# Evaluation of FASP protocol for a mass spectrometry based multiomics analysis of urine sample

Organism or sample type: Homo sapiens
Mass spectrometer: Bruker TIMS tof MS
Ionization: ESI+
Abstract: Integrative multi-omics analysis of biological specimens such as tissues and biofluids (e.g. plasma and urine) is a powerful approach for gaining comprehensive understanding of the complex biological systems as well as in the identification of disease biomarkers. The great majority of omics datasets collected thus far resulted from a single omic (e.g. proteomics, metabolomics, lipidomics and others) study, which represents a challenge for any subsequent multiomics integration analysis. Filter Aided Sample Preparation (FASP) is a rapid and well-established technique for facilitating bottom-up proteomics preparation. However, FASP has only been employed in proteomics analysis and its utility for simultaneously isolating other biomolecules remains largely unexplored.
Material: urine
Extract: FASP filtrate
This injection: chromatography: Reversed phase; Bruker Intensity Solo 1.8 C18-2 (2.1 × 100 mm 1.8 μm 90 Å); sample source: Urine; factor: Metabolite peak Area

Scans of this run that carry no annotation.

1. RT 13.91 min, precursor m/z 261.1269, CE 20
above 50% of base peak: m/z 96.9367 / 155.9883 / 243.2067
10-50%: m/z 153.8949 / 254.2493

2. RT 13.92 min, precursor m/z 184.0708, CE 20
above 50% of base peak: m/z 45.0311
below 10%: m/z 73.9488 / 140.9536 / 146.0729 / 151.9319

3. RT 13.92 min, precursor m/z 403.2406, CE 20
above 50% of base peak: m/z 41.0428 / 107.0824 / 185.0742 / 283.2644 / 358.1891 / 403.2418
10-50%: m/z 41.0385 / 47.0111 / 48.9884 / 99.8944 / 121.9597 / 227.1304 / 235.1759 / 236.8807 / 275.0797 / 284.2651 / 323.1401 / 335.6681 / 339.0631

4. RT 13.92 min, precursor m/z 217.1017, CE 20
above 50% of base peak: m/z 87.1186 / 156.8532 / 168.7881 / 206.2241

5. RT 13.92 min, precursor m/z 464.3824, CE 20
above 50% of base peak: m/z 55.0563 / 171.1139 / 185.0781 / 201.1596 / 260.2310 / 284.8172 / 464.3862
10-50%: m/z 89.0524 / 102.9237 / 115.0649 / 119.9683 / 124.1390 / 132.1046 / 216.0715 / 309.1479 / 312.7375 / 323.2526 / 353.9482 / 371.1610 / 373.8183 / 392.4355 / 404.7820

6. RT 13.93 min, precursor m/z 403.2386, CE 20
above 50% of base peak: m/z 45.0325 / 163.0161 / 325.2689 / 403.2333
10-50%: m/z 170.0975 / 181.0634 / 184.0709 / 222.7952 / 301.8654 / 330.9622 / 340.0130

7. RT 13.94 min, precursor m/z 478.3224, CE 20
above 50% of base peak: m/z 144.9226 / 162.9444 / 301.1294 / 325.2592 / 339.3007 / 362.8692 / 406.1891
10-50%: m/z 62.9377 / 77.0045 / 105.0957 / 110.0329 / 111.0376 / 159.0814 / 212.8308 / 235.2241 / 239.9141 / 243.0771 / 276.1322 / 287.9849 / 339.8391 / 357.1459 / 426.0333

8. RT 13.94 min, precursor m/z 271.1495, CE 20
above 50% of base peak: m/z 43.0539 / 45.0354 / 254.2696
10-50%: m/z 80.0800 / 130.0353 / 152.0581 / 210.1817 / 221.9702 / 245.8441

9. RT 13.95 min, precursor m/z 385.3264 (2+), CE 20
above 50% of base peak: m/z 86.0921 / 121.0998 / 122.1040 / 166.0597 / 173.1305 / 184.0694 / 236.2348
10-50%: m/z 45.0324 / 55.0540 / 60.0456 / 95.0713 / 186.6936 / 203.1010 / 264.2658
below 10%: m/z 52.2681 / 103.5721 / 143.4501 / 161.6650 / 193.0896 / 196.0251 / 258.2976 / 366.0914

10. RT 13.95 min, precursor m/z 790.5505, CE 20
above 50% of base peak: m/z 184.0701
10-50%: m/z 86.0951 / 605.5374 / 788.5940
below 10%: m/z 43.0535 / 55.0529 / 57.0697 / 69.0700 / 74.1123 / 80.9469 / 84.0868 / 104.1039 / 113.0406 / 124.9977 / 185.0700 / 340.2861 / 341.3004 / 375.2419 / 395.3082 / 577.1119 / 604.5363 / 788.6585

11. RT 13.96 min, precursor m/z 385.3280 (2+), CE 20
above 50% of base peak: m/z 184.0705 / 264.2648
10-50%: m/z 57.0689 / 68.0512 / 71.0752 / 85.0670 / 185.0168 / 236.2341 / 387.1946
below 10%: m/z 48.9972 / 58.2995 / 60.3013 / 65.6573 / 70.8569 / 71.5751 / 79.4399 / 82.8804 / 87.1611 / 91.4262 / 109.6771 / 264.4903 / 265.2729

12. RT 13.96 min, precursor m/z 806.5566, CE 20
above 50% of base peak: m/z 184.0716 / 806.5538
10-50%: m/z 57.0856 / 146.9795 / 147.1159 / 290.2479 / 336.9851 / 603.5227 / 623.4919 / 624.4951 / 625.5101 / 626.5787 / 747.4814 / 748.5605 / 750.5636 / 763.3128
below 10%: m/z 185.0743 / 605.5447 / 619.5587 / 621.4760 / 624.5635 / 627.5009

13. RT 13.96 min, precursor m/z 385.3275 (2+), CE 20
above 50% of base peak: m/z 184.0719
10-50%: m/z 57.0690 / 67.0525 / 81.0559 / 122.0931 / 165.0863 / 236.2349 / 262.2354 / 264.2654 / 265.2651 / 341.3591 / 348.2669 / 376.2738
below 10%: m/z 43.0959 / 51.4464 / 53.9691 / 58.6841 / 67.0772 / 70.7802 / 117.6112 / 118.2359 / 248.2379

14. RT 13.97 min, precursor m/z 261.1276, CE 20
above 50% of base peak: m/z 261.1263
10-50%: m/z 138.0265
below 10%: m/z 86.9764 / 113.0607 / 122.0499 / 145.1284 / 183.9468 / 230.9577

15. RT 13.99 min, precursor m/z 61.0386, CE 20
above 50% of base peak: m/z 45.4318

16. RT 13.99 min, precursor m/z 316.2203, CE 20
above 50% of base peak: m/z 61.0394 / 73.9517 / 159.0185 / 207.0290 / 274.8997 / 316.2171
10-50%: m/z 138.8954 / 141.1458

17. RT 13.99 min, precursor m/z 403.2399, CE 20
above 50% of base peak: m/z 184.0700 / 403.2379
10-50%: m/z 184.1816 / 231.1364
below 10%: m/z 169.1314 / 177.9259 / 263.3132 / 328.6787 / 333.1848 / 389.9734 / 390.8958

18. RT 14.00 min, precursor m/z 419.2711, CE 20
above 50% of base peak: m/z 419.2713
10-50%: m/z 93.0684 / 393.3111
below 10%: m/z 144.0191 / 155.0112 / 223.1178 / 247.2371 / 272.8187 / 288.3344 / 352.1763 / 356.1457 / 364.0733

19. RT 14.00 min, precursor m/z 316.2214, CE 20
above 50% of base peak: m/z 131.0843 / 281.9168 / 298.2334 / 316.2175
10-50%: m/z 92.0721 / 140.9181 / 141.8881 / 159.2083 / 171.0335 / 190.0203 / 206.0075 / 243.1923 / 244.1098 / 261.1102 / 267.2298

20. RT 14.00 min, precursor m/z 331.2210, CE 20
above 50% of base peak: m/z 331.2195
10-50%: m/z 46.9926 / 168.8659 / 277.9285
below 10%: m/z 71.0078 / 88.0644 / 97.9404 / 98.9822 / 119.9545 / 140.8584 / 160.0463 / 162.8301 / 270.2857

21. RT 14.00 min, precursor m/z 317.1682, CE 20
above 50% of base peak: m/z 122.0673 / 273.1643 / 317.1685
10-50%: m/z 74.9877 / 101.0065 / 115.1155 / 143.8174 / 227.7847 / 238.9389 / 258.8284 / 262.2354 / 306.7681

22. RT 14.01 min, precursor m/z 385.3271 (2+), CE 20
above 50% of base peak: m/z 184.0707
10-50%: m/z 148.0822 / 236.4233 / 239.1189 / 250.2496 / 263.2563 / 264.2685 / 354.3661
below 10%: m/z 44.9669 / 63.1986 / 64.2424 / 71.6609 / 73.5465 / 89.1325 / 92.7898 / 100.6656 / 107.6716 / 119.2223 / 126.2405 / 185.7114 / 235.6282 / 264.3535

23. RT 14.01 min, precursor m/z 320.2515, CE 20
above 50% of base peak: m/z 320.2502
10-50%: m/z 75.0258 / 95.0590 / 178.1210 / 184.8898 / 185.8875
below 10%: m/z 88.0556 / 140.0240 / 155.0944 / 171.8238 / 173.0787 / 184.0321 / 214.9593 / 253.2553 / 278.2321 / 303.1396

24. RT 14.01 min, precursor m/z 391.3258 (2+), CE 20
above 50% of base peak: m/z 57.0693 / 71.0842 / 155.0085
10-50%: m/z 43.0535 / 57.0322 / 114.5916 / 184.0688 / 239.2379 / 264.3824 / 323.1509 / 354.3726 / 365.2040
below 10%: m/z 45.5314 / 56.5463 / 63.3286 / 66.3558 / 69.8103 / 88.8478 / 91.8716 / 97.2510 / 106.0695 / 118.4410

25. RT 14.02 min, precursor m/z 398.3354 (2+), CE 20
above 50% of base peak: m/z 45.0331 / 57.0690 / 86.0943 / 165.0881
10-50%: m/z 43.0536 / 60.0791 / 61.0383 / 69.0689 / 71.0817 / 73.0271 / 89.0570 / 104.0590 / 123.1135 / 124.9989 / 132.0922 / 184.0707 / 209.1138 / 262.2504 / 264.2657 / 271.1498 / 296.2917 / 297.2792

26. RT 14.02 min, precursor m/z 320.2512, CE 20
above 50% of base peak: m/z 136.0719 / 185.9577 / 320.2549
10-50%: m/z 58.9155 / 200.1439 / 231.2683 / 263.8490 / 283.7278 / 304.3449 / 311.1774

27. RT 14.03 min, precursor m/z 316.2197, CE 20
above 50% of base peak: m/z 316.2218
10-50%: m/z 207.0330 / 241.2154
below 10%: m/z 101.8677 / 142.8351 / 155.1688 / 155.9843 / 188.9493 / 206.0075 / 263.1704 / 265.7365 / 290.9826

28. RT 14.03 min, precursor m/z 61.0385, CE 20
above 50% of base peak: m/z 44.2687

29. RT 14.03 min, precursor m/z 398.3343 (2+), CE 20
above 50% of base peak: m/z 57.0678 / 61.0373 / 69.0689 / 262.2458 / 296.2927
10-50%: m/z 43.0178 / 45.0341 / 53.0365 / 55.0530 / 56.0521 / 57.0319 / 73.0282 / 124.9964 / 184.0684 / 187.1456 / 263.2573 / 264.2674 / 271.1417 / 274.1106 / 297.2764 / 337.2002 / 478.3189

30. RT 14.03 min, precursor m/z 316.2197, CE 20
above 50% of base peak: m/z 316.2223
10-50%: m/z 207.0326 / 261.1422
below 10%: m/z 77.8898 / 110.0230 / 146.8909 / 166.8376 / 256.0091 / 272.2349 / 278.1272 / 301.0539

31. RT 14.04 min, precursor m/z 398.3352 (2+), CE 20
above 50% of base peak: m/z 45.0328 / 184.0696 / 264.2664
10-50%: m/z 43.0546 / 44.0142 / 55.0541 / 61.0386 / 85.0999 / 121.0653 / 124.9972 / 166.0592 / 182.1879 / 185.0735 / 239.0772 / 262.2485 / 263.2529 / 265.2679 / 290.0605 / 296.2899 / 317.1973 / 318.1021 / 407.8113

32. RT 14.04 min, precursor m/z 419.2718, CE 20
above 50% of base peak: m/z 419.2705
10-50%: m/z 46.0386 / 82.0624 / 124.9989 / 155.0098 / 162.9449 / 184.0795 / 291.8060 / 321.2587 / 337.1471 / 359.0965 / 359.1420
below 10%: m/z 53.0196 / 81.0681 / 115.8553 / 156.0982 / 210.9273 / 212.9203 / 236.1072 / 265.1834 / 284.2655 / 340.2780

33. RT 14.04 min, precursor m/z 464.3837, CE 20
above 50% of base peak: m/z 53.0000 / 55.0517 / 81.0689 / 110.0691 / 179.0155 / 200.1063 / 300.1618 / 339.2625 / 398.0509 / 464.3787
10-50%: m/z 46.0505 / 76.9273 / 127.0050 / 168.8698 / 178.7991 / 213.0505 / 268.0912 / 285.3022 / 311.2332 / 325.7120 / 393.1208 / 410.7782

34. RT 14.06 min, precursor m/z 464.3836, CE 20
above 50% of base peak: m/z 464.3843
10-50%: m/z 43.0546 / 119.0474 / 179.0681 / 184.0707 / 233.1514 / 263.1496 / 264.2647 / 339.2488 / 364.2446 / 371.2587 / 418.3283
below 10%: m/z 141.1421 / 146.1052 / 212.1892 / 234.0252 / 239.8313 / 249.9694 / 268.9437 / 328.1234 / 340.2533 / 384.0184

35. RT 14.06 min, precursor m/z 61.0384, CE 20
above 50% of base peak: m/z 49.8625 / 58.6167

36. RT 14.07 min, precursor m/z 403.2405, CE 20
above 50% of base peak: m/z 403.2386
10-50%: m/z 55.0590 / 211.1033 / 225.0977 / 278.2795 / 287.8350 / 334.2094
below 10%: m/z 40.9041 / 47.0606 / 85.8863 / 121.1279 / 127.1339 / 179.9168 / 192.7818 / 293.9931 / 369.9266 / 395.1302 / 400.0442

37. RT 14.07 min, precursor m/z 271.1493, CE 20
above 50% of base peak: m/z 45.0345 / 165.0535 / 254.2466
10-50%: m/z 98.8587 / 141.1570 / 161.0602 / 174.2261 / 211.9512 / 214.0248 / 247.7825

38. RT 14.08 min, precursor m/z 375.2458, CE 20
above 50% of base peak: m/z 375.2457
10-50%: m/z 223.0581 / 296.1226
below 10%: m/z 41.9399 / 50.0591 / 55.9146 / 61.0383 / 93.0519 / 138.0613 / 156.9063 / 175.0902 / 186.1747 / 207.0262 / 207.9431 / 229.1269 / 249.1031 / 250.2229 / 252.8703 / 264.1891 / 280.8758 / 297.8311 / 311.8709

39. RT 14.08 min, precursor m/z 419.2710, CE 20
above 50% of base peak: m/z 419.2717
10-50%: m/z 71.0836 / 81.0677 / 184.0751 / 215.1069 / 334.1640 / 372.2827 / 405.2886
below 10%: m/z 75.9380 / 91.0584 / 93.1293 / 108.1418 / 151.9987 / 195.2491 / 223.0956 / 235.2771 / 251.9164 / 267.2507 / 355.9203 / 357.9335 / 363.3331 / 364.8174

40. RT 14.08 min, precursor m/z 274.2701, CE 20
above 50% of base peak: m/z 43.0537 / 114.0654 / 189.0462 / 274.2670
10-50%: m/z 99.8850 / 127.9184 / 166.0063 / 188.0901 / 196.8512 / 211.7499 / 215.0976 / 237.8444 / 257.2625

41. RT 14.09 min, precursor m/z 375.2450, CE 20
above 50% of base peak: m/z 375.2454
10-50%: m/z 296.1253
below 10%: m/z 42.0397 / 45.0333 / 45.0417 / 176.0023 / 194.8517 / 205.7865 / 239.0944 / 245.7875 / 249.1016 / 264.2667 / 296.1561 / 297.1234 / 298.8423 / 300.2350 / 306.3058 / 307.9719 / 317.1551 / 339.0637 / 347.8479

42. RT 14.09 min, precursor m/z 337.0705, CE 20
above 50% of base peak: m/z 55.0520 / 57.0689 / 75.0254 / 109.0999 / 173.0087 / 247.1647 / 302.5305 / 303.2998
10-50%: m/z 43.0538 / 43.1310 / 53.5336 / 68.7116 / 70.1048 / 74.0218 / 92.1973 / 97.7849 / 98.3998 / 140.9986 / 186.3882 / 198.9070 / 287.6622 / 302.5539

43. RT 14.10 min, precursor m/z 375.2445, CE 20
above 50% of base peak: m/z 375.2457
10-50%: m/z 296.1209
below 10%: m/z 57.0709 / 67.8829 / 111.0939 / 154.9984 / 171.0622 / 207.0286 / 248.9883 / 289.8680 / 295.3421 / 317.2621 / 319.1775

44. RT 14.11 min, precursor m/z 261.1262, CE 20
above 50% of base peak: m/z 42.3072 / 45.4943 / 69.3070 / 87.4314 / 138.7066 / 152.8011 / 155.6469 / 186.3592 / 248.5599

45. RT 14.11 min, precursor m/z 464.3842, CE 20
above 50% of base peak: m/z 464.3817
10-50%: m/z 55.0527 / 62.0617 / 126.0219 / 136.9350 / 179.9108 / 184.0706
below 10%: m/z 46.9270 / 141.9799 / 142.0997 / 188.1012 / 199.8461 / 247.7825 / 293.0453 / 350.9503 / 405.2101 / 405.6974 / 423.3748 / 423.8005 / 424.3184 / 443.1652 / 443.1983

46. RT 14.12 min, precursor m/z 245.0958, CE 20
above 50% of base peak: m/z 43.0522 / 52.9372 / 77.8981 / 170.9020 / 196.0075 / 197.8425 / 216.0160 / 227.0002 / 235.7547 / 237.2872

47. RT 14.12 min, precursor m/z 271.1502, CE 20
above 50% of base peak: m/z 45.0331
10-50%: m/z 61.3038 / 124.4158 / 147.5622 / 152.2886 / 156.1767 / 158.7842 / 161.4812 / 194.6719 / 195.7259 / 218.5157

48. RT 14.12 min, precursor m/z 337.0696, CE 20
above 50% of base peak: m/z 55.0539 / 57.0331 / 57.0701 / 67.0556 / 81.0679 / 121.1006 / 148.0800
10-50%: m/z 46.6669 / 60.0793 / 67.8881 / 70.4421 / 74.4904 / 78.4734 / 91.3901 / 184.0724 / 209.1102 / 229.0390 / 243.9262 / 254.4573 / 319.2216 / 321.3147 / 337.0742

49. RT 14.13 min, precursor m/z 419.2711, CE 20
above 50% of base peak: m/z 419.2725
below 10%: m/z 52.9098 / 57.0686 / 71.0830 / 94.0050 / 121.0999 / 133.1038 / 136.0449 / 148.1126 / 149.0935 / 164.0649 / 169.9049 / 184.0721 / 242.9973 / 248.2480 / 251.1658 / 303.2136 / 322.4003 / 363.3060 / 410.2318

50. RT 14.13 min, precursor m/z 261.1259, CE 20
above 50% of base peak: m/z 261.1278
10-50%: m/z 55.9170 / 91.8716 / 141.9307 / 143.0155 / 151.0749

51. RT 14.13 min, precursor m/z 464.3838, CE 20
above 50% of base peak: m/z 464.3837
10-50%: m/z 58.0646 / 127.0361 / 274.0013 / 418.8233 / 426.2895
below 10%: m/z 73.9015 / 73.9461 / 150.9754 / 163.1291 / 237.7329 / 272.0537 / 305.1736 / 312.7375 / 322.9901 / 356.3237 / 395.0615 / 411.8242 / 428.2899

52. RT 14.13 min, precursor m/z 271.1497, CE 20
above 50% of base peak: m/z 53.0390 / 254.2492
10-50%: m/z 80.9826 / 139.1772 / 154.8087 / 208.1857 / 232.2014

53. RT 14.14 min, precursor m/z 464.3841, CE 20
above 50% of base peak: m/z 464.3846
10-50%: m/z 121.0983 / 184.0717 / 257.0054 / 262.9611 / 340.1575 / 360.1823 / 415.1515
below 10%: m/z 44.0170 / 62.8891 / 82.8704 / 194.9746 / 201.8240 / 255.8381 / 297.7212 / 316.1489 / 334.9084 / 346.3487 / 418.3210 / 441.1822 / 453.7493

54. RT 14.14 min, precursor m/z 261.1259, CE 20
above 50% of base peak: m/z 261.1270
below 10%: m/z 68.9724 / 108.1026 / 121.0311 / 122.8918 / 144.9560 / 148.9882 / 216.1315 / 255.1799

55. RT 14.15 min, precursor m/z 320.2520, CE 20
above 50% of base peak: m/z 127.0739 / 185.0938 / 320.2505
10-50%: m/z 48.0448 / 126.1610 / 136.9463 / 162.9465 / 200.9140 / 204.9846 / 236.2884 / 242.8150

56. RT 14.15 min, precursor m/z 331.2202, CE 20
above 50% of base peak: m/z 57.0693 / 95.0840 / 331.2182
10-50%: m/z 51.9901 / 64.9397 / 88.0910 / 127.0896 / 176.1483 / 180.9746 / 182.0206 / 192.1669 / 194.1284 / 209.8331 / 275.7732 / 284.7745 / 322.1689

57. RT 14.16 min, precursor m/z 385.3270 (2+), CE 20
above 50% of base peak: m/z 42.0324 / 43.0539 / 44.0493 / 57.0688 / 71.0850 / 103.0526 / 184.0725 / 264.2658
10-50%: m/z 41.0371 / 55.0532 / 60.0806 / 77.9187 / 86.0976 / 124.1196 / 124.9982 / 224.1695 / 236.2428 / 278.2844 / 297.2765 / 336.9712 / 337.1035
below 10%: m/z 59.3288

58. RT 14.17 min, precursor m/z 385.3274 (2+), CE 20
above 50% of base peak: m/z 43.0546 / 55.0540 / 57.0689 / 108.0733 / 124.9976 / 139.0366 / 179.0114 / 264.2625 / 266.0055
10-50%: m/z 42.7006 / 45.0238 / 45.8118 / 51.1234 / 58.6167 / 58.8480 / 66.4787 / 79.4511 / 125.9925 / 184.0667 / 249.0966 / 251.2486 / 281.0735

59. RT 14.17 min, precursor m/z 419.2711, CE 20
above 50% of base peak: m/z 419.2719
10-50%: m/z 57.0686 / 127.0964
below 10%: m/z 56.9702 / 97.8844 / 124.9953 / 153.9690 / 154.9987 / 197.7718 / 209.8103 / 211.0272 / 222.8398 / 223.7605 / 227.0310 / 228.8724 / 240.9230 / 264.2651 / 265.2416 / 290.7467 / 298.1709 / 312.2880 / 417.1907

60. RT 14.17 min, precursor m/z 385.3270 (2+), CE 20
above 50% of base peak: m/z 57.0694 / 184.0710 / 264.2643
10-50%: m/z 43.0557 / 55.0539 / 79.0526 / 81.0690 / 82.0655 / 95.0720 / 104.1041 / 124.9965 / 166.0565 / 167.0655 / 208.2041 / 314.9536 / 414.3832
below 10%: m/z 41.0510 / 59.4257 / 69.7814 / 71.2464 / 90.6703 / 114.4386
